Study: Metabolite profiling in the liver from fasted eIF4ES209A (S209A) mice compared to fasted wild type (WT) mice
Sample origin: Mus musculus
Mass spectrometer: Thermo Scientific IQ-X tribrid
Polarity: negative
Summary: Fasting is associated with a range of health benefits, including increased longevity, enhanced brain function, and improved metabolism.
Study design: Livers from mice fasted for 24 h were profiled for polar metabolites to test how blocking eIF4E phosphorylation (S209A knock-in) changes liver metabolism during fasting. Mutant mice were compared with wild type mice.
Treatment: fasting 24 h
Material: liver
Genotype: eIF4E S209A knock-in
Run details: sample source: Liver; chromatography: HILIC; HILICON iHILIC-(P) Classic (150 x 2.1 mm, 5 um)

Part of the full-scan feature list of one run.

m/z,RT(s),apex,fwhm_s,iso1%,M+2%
122.976,454,9.0e3,9,-,-
120.067,454,7.9e3,26,-,-
143.071,455,4.8e4,9,-,-
273.109,455,3.9e4,7,-,-
70.347,455,2.5e4,7,-,-
70.348,455,1.7e4,7,-,-
655.105,455,1.6e4,6,-,-
136.007,455,1.4e4,10,-,-
268.049,455,1.1e4,9,-,-
445.981,455,1.0e4,6,-,-
611.161,456,1.3e5,7,23,-
980.185,456,9.6e4,7,35,-
471.070,456,7.6e4,7,-,-
538.083,456,5.4e4,9,-,-
303.033,456,3.6e4,9,-,-
368.038,456,3.2e4,10,-,-
78.480,456,1.6e4,7,-,-
542.114,456,1.6e4,7,-,-
594.182,456,1.3e4,15,-,-
125.036,458,9.3e4,12,5,-
86.514,458,9.0e4,10,-,-
151.013,458,7.8e4,9,-,-
86.515,458,6.7e4,10,-,-
117.019,458,6.2e4,15,-,-
77.013,458,5.7e4,7,-,-
167.044,458,4.6e4,12,-,-
77.015,458,3.5e4,7,-,-
245.078,458,3.3e4,7,-,-
715.100,458,2.2e4,6,-,-
97.041,458,2.2e4,15,-,-
514.107,458,2.1e4,7,-,-
275.089,458,1.6e4,10,-,-
347.761,458,1.3e4,7,-,-
344.363,458,1.3e4,7,-,-
606.192,458,1.2e4,6,-,-
241.012,458,1.2e4,9,-,-
557.143,458,1.1e4,10,-,-
86.765,458,1.1e4,10,-,-
233.103,458,1.1e4,7,-,-
77.125,458,1.1e4,6,-,-
173.279,458,1.1e4,6,-,-
145.524,458,1.1e4,7,-,-
173.283,458,8.0e3,6,-,-
86.766,458,7.5e3,9,-,-
671.156,459,1.2e5,7,30,-
146.059,459,1.1e5,9,-,-
113.036,459,5.2e4,10,-,-
101.072,459,5.1e4,9,-,-
73.029,459,4.6e4,15,-,-
302.099,459,4.5e4,7,-,-
82.030,459,3.4e4,18,-,-
84.045,459,3.1e4,9,-,-
218.067,459,3.0e4,9,-,-
211.001,459,2.6e4,9,-,-
212.093,459,1.8e4,9,-,-
313.114,459,1.7e4,9,-,-
492.125,459,1.5e4,6,-,-
356.150,459,1.1e4,7,-,-
128.048,459,1.0e4,6,-,-
144.602,459,1.0e4,7,-,-
200.056,461,1.2e5,10,8,-
72.571,461,5.5e4,9,-,-
74.991,461,4.2e4,19,-,-
153.067,461,3.9e4,9,-,-
72.572,461,3.5e4,9,-,-
189.077,461,3.4e4,7,-,-
187.109,461,2.9e4,9,-,-
114.020,461,2.9e4,12,-,-
81.287,461,2.2e4,9,-,-
95.025,461,2.1e4,52,-,-
86.025,461,1.9e4,18,-,-
293.099,461,1.8e4,10,-,-
631.177,461,1.7e4,6,-,-
117.056,461,1.4e4,13,-,-
366.990,461,1.3e4,6,-,-
135.051,461,1.2e4,28,-,-
338.066,461,1.2e4,9,-,-
130.042,461,1.0e4,9,-,-
163.284,461,1.0e4,6,-,-
153.033,461,9.2e3,16,-,-
256.083,461,9.0e3,7,-,-
76.771,461,8.7e3,9,-,-
210.088,461,8.6e3,6,-,-
245.033,461,8.2e3,29,-,-
72.683,461,7.8e3,6,-,-
98.025,462,9.5e4,80,-,-
76.519,462,9.4e4,9,-,-
129.541,462,8.2e4,9,-,-
76.520,462,7.7e4,9,-,-
328.059,462,7.0e4,7,-,-
458.049,462,6.7e4,6,-,-
135.541,462,6.6e4,9,-,-
153.533,462,5.6e4,7,-,-
143.046,462,5.3e4,9,-,-
157.051,462,5.3e4,51,-,-
257.055,462,5.3e4,6,-,-
254.078,462,4.4e4,9,-,-
179.046,462,4.1e4,9,-,-
177.034,462,4.1e4,9,-,-
960.223,462,3.1e4,6,-,-
431.091,462,2.8e4,9,-,-
214.049,462,2.6e4,9,-,-
675.121,462,2.5e4,7,-,-
160.007,462,2.3e4,9,-,-
317.135,462,1.8e4,6,-,-
245.087,462,1.7e4,9,-,-
262.087,462,1.5e4,9,-,-
304.668,462,1.4e4,7,-,-
260.024,462,1.3e4,9,-,-
307.495,462,1.2e4,7,-,-
228.099,462,1.1e4,9,-,-
321.088,462,1.1e4,9,-,-
76.770,462,1.0e4,9,-,-
344.032,462,9.9e3,7,-,-
141.067,462,8.4e3,21,-,-
269.212,462,7.8e3,22,-,-
144.013,462,7.8e3,6,-,-
136.042,462,7.5e3,15,-,-
96.009,464,5.7e4,53,-,-
222.978,464,3.7e4,6,-,-
365.136,464,3.5e4,9,-,-
101.061,464,2.9e4,10,-,-
418.070,464,2.7e4,6,-,-
83.050,464,2.1e4,7,-,-
635.142,464,2.1e4,6,-,-
214.058,464,1.2e4,7,-,-
252.018,464,9.5e3,6,-,-
335.065,465,7.0e4,9,-,-
808.171,465,2.4e4,6,-,-
288.109,465,1.7e4,7,-,-
189.054,465,1.4e4,10,-,-
341.109,465,1.2e4,7,-,-
535.120,465,1.2e4,7,-,-
123.020,465,7.8e3,9,-,-
144.067,467,1.3e5,9,-,-
774.094,467,7.3e4,6,24,-
662.603,467,1.4e4,6,-,-
258.039,467,1.4e4,7,-,-
100.077,467,1.4e4,9,-,-
269.523,467,1.2e4,6,-,-
247.014,467,9.8e3,7,-,-
265.038,467,7.8e3,6,-,-
145.098,467,7.5e3,23,-,-
73.567,468,4.8e4,9,-,-
73.568,468,3.6e4,9,-,-
993.656,468,2.9e4,7,80,-
147.043,468,2.7e4,10,-,-
248.023,468,2.5e4,9,-,-
687.107,468,1.9e4,7,-,-
851.165,468,1.8e4,6,-,-
408.012,468,1.3e4,9,-,-
562.036,468,9.2e3,9,-,-
73.678,468,9.2e3,7,-,-
165.524,468,8.8e3,9,-,-
192.043,468,8.7e3,7,-,-
184.002,468,8.3e3,9,-,-
135.013,468,7.6e3,9,-,-
168.028,470,4.2e4,10,-,-
231.062,470,3.4e4,11,-,-
831.136,470,1.4e4,8,33,-
315.081,470,1.1e4,8,-,-
287.982,470,8.7e3,12,-,-
684.083,470,8.6e3,9,-,-
141.056,471,2.1e4,12,-,-
558.064,471,1.6e4,12,-,-
829.138,471,1.6e4,6,-,-
787.117,471,1.4e4,12,-,-
285.120,471,9.5e3,6,-,-
97.066,471,9.1e3,9,-,-
378.098,473,4.9e4,9,16,-
208.028,473,8.2e3,13,-,-
261.073,474,1.2e5,6,10,-
204.051,474,8.9e4,8,-,-
175.061,474,7.2e4,11,-,-
243.062,474,7.1e4,9,-,-
225.062,474,6.4e4,9,-,-
182.046,474,4.2e4,8,-,-
321.130,474,3.2e4,12,-,-
317.055,474,2.7e4,8,-,-
146.054,474,2.7e4,12,-,-
267.072,474,2.4e4,11,-,-
375.070,474,2.2e4,8,-,-
183.971,474,1.7e4,9,-,-
121.044,474,1.3e4,22,-,-
245.971,474,1.2e4,9,-,-
259.013,474,1.1e4,12,-,-
174.088,474,9.2e3,8,-,-
298.024,476,9.6e4,11,8,-
247.093,476,8.4e4,8,12,-
261.029,476,6.1e4,8,-,-
450.173,476,5.7e4,8,-,-
305.045,476,5.6e4,17,-,-
257.043,476,5.2e4,6,-,-
264.109,476,4.6e4,8,-,-
215.056,476,4.2e4,9,-,-
173.045,476,3.9e4,9,-,-
74.026,476,3.9e4,6,-,-
259.093,476,3.9e4,6,-,-
112.988,476,3.8e4,22,-,-
348.087,476,3.6e4,11,-,-
224.166,476,3.4e4,8,-,-
145.014,476,3.0e4,8,-,-
357.089,476,3.0e4,17,19,-
163.025,476,2.9e4,11,-,-
173.009,476,2.9e4,8,-,-
265.083,476,2.8e4,6,20,-
171.006,476,2.7e4,9,-,-
238.108,476,2.7e4,8,-,-
239.140,476,2.7e4,25,-,-
431.091,476,2.7e4,9,-,-
74.027,476,2.6e4,6,-,-
307.103,476,2.5e4,9,-,-
316.034,476,2.5e4,9,-,-
177.040,476,2.5e4,22,-,-
278.088,476,2.4e4,6,-,-
246.017,476,2.2e4,17,-,-
156.067,476,2.2e4,9,-,-
127.897,476,2.0e4,23,-,-
406.002,476,1.9e4,8,-,-
318.119,476,1.9e4,6,-,-
126.056,476,1.8e4,20,-,-
185.057,476,1.7e4,8,-,-
260.078,476,1.5e4,12,-,-
314.065,476,1.3e4,6,-,-
304.061,476,1.2e4,11,-,-
120.996,476,1.2e4,6,-,-
271.057,476,1.1e4,11,-,-
74.027,476,1.1e4,6,-,-
427.103,476,1.1e4,8,-,-
199.061,476,1.0e4,22,-,-
296.114,476,1.0e4,11,-,-
185.046,476,1.0e4,14,-,-
185.082,476,1.0e4,22,-,-
231.051,476,9.6e3,19,-,-
322.046,476,9.5e3,6,-,-
88.043,476,9.2e3,14,-,-
82.954,476,9.0e3,25,-,-
359.121,476,8.8e3,6,-,-
245.067,476,8.8e3,11,-,-
241.072,476,8.6e3,35,-,-
170.082,476,8.5e3,44,-,-
189.077,476,8.4e3,6,-,-
217.072,476,8.1e3,11,-,-
323.110,476,7.7e3,17,-,-
123.902,477,1.3e5,22,-,-
121.030,477,1.3e5,54,7,-
237.124,477,6.5e4,11,14,-
140.072,477,6.3e4,22,6,-
170.997,477,5.5e4,12,-,-
125.900,477,5.0e4,23,-,-
281.045,477,4.2e4,14,-,-
268.050,477,3.1e4,6,-,-
249.098,477,2.5e4,8,-,-
182.013,477,2.5e4,8,-,-
184.062,477,2.5e4,22,-,-
114.936,477,2.4e4,31,-,-
189.040,477,2.3e4,18,-,-
88.988,477,2.1e4,11,-,-
229.072,477,1.9e4,11,-,-
150.994,477,1.9e4,8,-,-
102.020,477,1.8e4,23,-,-
194.906,477,1.7e4,9,-,-
191.056,477,1.7e4,9,-,-
247.082,477,1.6e4,9,-,-
186.041,477,1.5e4,11,-,-
100.934,477,1.5e4,9,-,-
202.072,477,1.4e4,11,-,-
115.921,477,1.4e4,11,-,-
118.999,477,1.3e4,22,-,-
162.041,477,1.2e4,11,-,-
635.142,477,1.1e4,8,-,-
116.935,477,1.0e4,29,-,-
345.142,477,1.0e4,8,-,-
214.833,477,9.2e3,48,-,-
282.098,477,9.1e3,41,-,-
308.187,477,9.1e3,9,-,-
149.046,477,9.1e3,8,-,-
72.009,477,8.7e3,12,-,-
111.045,477,8.0e3,53,-,-
126.020,477,7.5e3,14,-,-
159.030,479,5.6e4,9,-,-
187.061,479,3.8e4,11,-,-
266.034,479,2.3e4,9,-,-
143.071,479,2.1e4,11,-,-
150.034,479,2.0e4,9,-,-
89.044,479,1.7e4,9,-,-
201.040,479,8.0e3,12,-,-
114.020,480,8.3e4,9,-,-
396.116,480,3.8e4,9,19,-
682.128,480,3.0e4,12,34,-
276.109,480,2.0e4,9,-,-
143.976,480,1.9e4,6,-,-
133.027,480,1.6e4,8,-,-
287.050,480,1.3e4,6,-,-
231.955,480,1.2e4,6,-,-
579.063,480,8.5e3,8,-,-
290.088,480,8.0e3,9,-,-
211.038,482,1.3e5,8,6,-
130.051,482,3.5e4,19,-,-
154.027,482,2.7e4,11,-,-
154.012,482,2.5e4,9,-,-
272.054,482,2.4e4,8,25,-
213.017,482,1.8e4,12,-,-
521.132,482,1.7e4,8,-,-
243.099,482,1.6e4,11,-,-
250.003,482,1.3e4,9,-,-
132.038,482,1.3e4,14,-,-
324.076,482,1.2e4,8,-,-
561.111,482,1.1e4,6,-,-
187.025,482,1.1e4,17,-,-
158.046,482,9.0e3,15,-,-
96.046,482,7.6e3,9,-,-
262.093,484,1.3e5,9,11,13
308.099,484,7.3e4,9,10,-
142.051,484,5.5e4,12,-,-
580.122,484,4.9e4,9,22,-
289.104,484,4.2e4,9,-,-
265.025,484,2.5e4,9,-,-
308.031,484,1.9e4,9,-,-
620.101,484,1.6e4,8,-,-
582.143,484,1.3e4,6,-,-
116.047,484,1.1e4,8,-,-
315.023,484,9.1e3,9,-,-
140.012,484,8.7e3,6,-,-
290.034,485,4.6e4,9,-,-
547.083,485,3.7e4,6,-,-
225.065,485,3.3e4,8,-,-
85.123,485,3.0e4,9,-,-
198.041,485,3.0e4,9,-,-
124.040,485,2.5e4,44,-,-
154.051,485,2.4e4,9,-,-
372.963,485,2.2e4,8,-,-
85.125,485,1.9e4,9,-,-
234.697,485,1.3e4,9,-,-
254.034,485,1.1e4,9,-,-
242.080,485,8.9e3,12,-,-
110.061,485,8.4e3,8,-,-
122.985,487,4.4e4,11,-,-
203.056,487,3.4e4,17,-,-
168.043,487,3.0e4,9,-,-
788.088,487,2.7e4,12,30,-
95.962,487,2.4e4,9,-,-
949.174,487,2.3e4,9,31,-
152.012,487,2.1e4,9,-,-
307.115,487,1.8e4,9,-,-
393.536,487,8.5e3,8,-,-
381.543,487,7.7e3,8,-,-
304.115,488,8.0e4,8,12,-
87.045,488,3.6e4,9,-,-
111.508,488,1.8e4,8,-,-
217.083,488,1.7e4,8,-,-
141.056,488,1.6e4,9,-,-
343.091,488,1.6e4,8,-,-
79.957,488,1.6e4,9,-,-
492.112,488,1.4e4,9,-,-
250.093,488,1.2e4,8,-,-
97.066,488,1.1e4,6,-,-
162.077,488,1.1e4,6,-,-
202.036,488,1.1e4,6,-,-
144.030,488,1.0e4,22,-,-
200.056,490,1.3e5,8,-,-
245.078,490,3.7e4,8,-,-
382.100,490,2.9e4,6,-,-
227.067,490,2.2e4,8,-,-
317.992,490,1.7e4,8,-,-
330.060,490,9.5e3,6,-,-
184.038,490,8.3e3,6,-,-
156.067,491,6.4e4,8,-,-
423.030,491,6.0e4,9,14,-
349.089,491,3.5e4,5,-,-
108.530,491,3.2e4,8,-,-
84.009,491,2.7e4,19,-,-
301.966,491,2.2e4,9,-,-
191.997,491,1.9e4,9,-,-
196.023,491,1.1e4,6,-,-
120.013,491,8.8e3,8,-,-
131.083,493,1.1e5,9,-,-
176.936,493,3.4e4,9,-,-
273.966,493,2.9e4,8,-,-
86.517,493,2.2e4,8,-,-
260.971,493,1.8e4,8,-,-
191.056,493,1.3e4,9,-,-
500.072,493,8.9e3,6,-,-
194.013,493,8.0e3,6,-,-
529.118,494,4.6e4,6,16,-
239.023,494,2.2e4,11,-,-
396.037,494,1.5e4,6,-,-
595.044,494,1.0e4,6,-,-
196.038,494,9.7e3,8,-,-
513.123,494,7.9e3,6,-,-
333.059,496,7.7e4,8,11,-
478.090,496,5.8e4,9,16,-
171.015,496,5.7e4,9,-,-
518.069,496,4.6e4,9,-,-
537.016,496,4.6e4,6,-,-
192.988,496,4.2e4,8,-,-
171.013,496,3.6e4,9,-,-
365.002,496,2.8e4,6,-,-
472.063,496,2.4e4,8,-,-
382.095,496,1.7e4,6,-,-
